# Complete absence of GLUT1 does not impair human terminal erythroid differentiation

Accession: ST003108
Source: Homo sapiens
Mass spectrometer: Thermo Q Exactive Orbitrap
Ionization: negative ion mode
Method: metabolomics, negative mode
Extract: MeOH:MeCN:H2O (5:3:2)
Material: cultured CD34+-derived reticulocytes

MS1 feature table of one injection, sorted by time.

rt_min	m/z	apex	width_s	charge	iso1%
4.76	108.0440	1.6e3	15	-	-
4.77	157.9200	1.9e3	20	-	-
4.77	139.9093	1.7e3	8	-	-
4.78	99.0072	2.0e3	8	-	-
4.78	197.9571	1.9e3	9	-	-
4.78	320.8613	1.6e3	9	-	-
4.78	297.2434	1.6e3	14	-	-
4.78	201.0247	1.5e3	14	-	-
4.78	141.0696	1.5e3	9	-	-
4.78	144.0653	1.4e3	12	-	-
4.78	150.0078	1.4e3	7	-	-
4.78	87.0435	1.3e3	4	-	-
4.78	113.0594	1.3e3	7	-	-
4.78	240.0636	2.6e3	16	-	-
4.78	387.0972	2.0e3	11	-	-
4.78	582.1409	1.7e3	13	-	-
4.79	220.9357	1.3e3	13	-	-
4.80	150.8883	1.2e4	10	-	-
4.80	140.9846	2.1e3	5	-	-
4.80	182.8605	2.0e3	16	-	-
4.80	151.8885	1.4e3	6	-	-
4.81	184.0475	1.7e3	20	-	-
4.81	144.0734	1.7e3	8	-	-
4.81	134.0346	1.6e3	13	-	-
4.81	176.9482	1.6e3	10	-	-
4.82	142.9739	1.6e3	9	-	-
4.84	216.0541	1.7e3	16	-	-
4.84	290.9241	1.7e3	7	-	-
4.84	204.9030	1.6e3	12	-	-
4.85	91.0204	9.9e3	4	-	-
4.85	315.8935	1.8e3	12	-	-
4.85	193.0861	1.5e3	6	-	-
4.85	182.8556	1.3e3	8	-	-
4.85	284.2675	1.3e3	3	-	-
4.86	179.8592	1.8e3	17	-	-
4.86	165.0181	1.7e3	10	-	-
4.86	305.1971	1.7e3	9	-	-
4.86	238.8354	1.5e3	11	-	-
4.86	184.9847	1.5e3	7	-	-
4.86	157.0495	1.4e3	15	-	-
4.86	125.0957	1.4e3	6	-	-
4.86	685.1710	1.3e3	7	-	-
4.87	162.9668	1.2e4	21	-	-
4.87	196.9031	4.0e3	7	-	-
4.87	210.8479	2.2e3	9	-	-
4.87	378.9222	1.6e3	4	-	-
4.87	190.8873	1.6e3	9	-	-
4.87	208.0971	1.4e3	2	-	-
4.88	231.0213	1.4e3	12	-	-
4.88	111.0436	1.4e3	5	-	-
4.89	163.0601	1.6e3	6	-	-
4.89	597.1208	1.6e3	6	-	-
4.89	684.1726	2.2e3	7	-	-
4.89	99.0072	2.1e3	7	-	-
4.89	99.0436	1.8e3	19	-	-
4.90	92.9264	6.2e3	16	-	-
4.90	113.0593	1.7e3	4	-	-
4.91	194.9390	1.9e3	14	-	-
4.91	108.0440	1.4e3	6	-	-
4.91	198.8962	1.3e3	10	-	-
4.92	180.8585	3.7e3	4	-	-
4.92	141.0543	1.8e3	4	-	-
4.92	286.9341	1.4e3	4	-	-
4.94	817.1579	1.5e3	4	-	-
4.95	352.9453	1.6e3	6	-	-
4.95	97.0279	1.3e3	3	-	-
4.95	140.0339	1.3e3	4	-	-
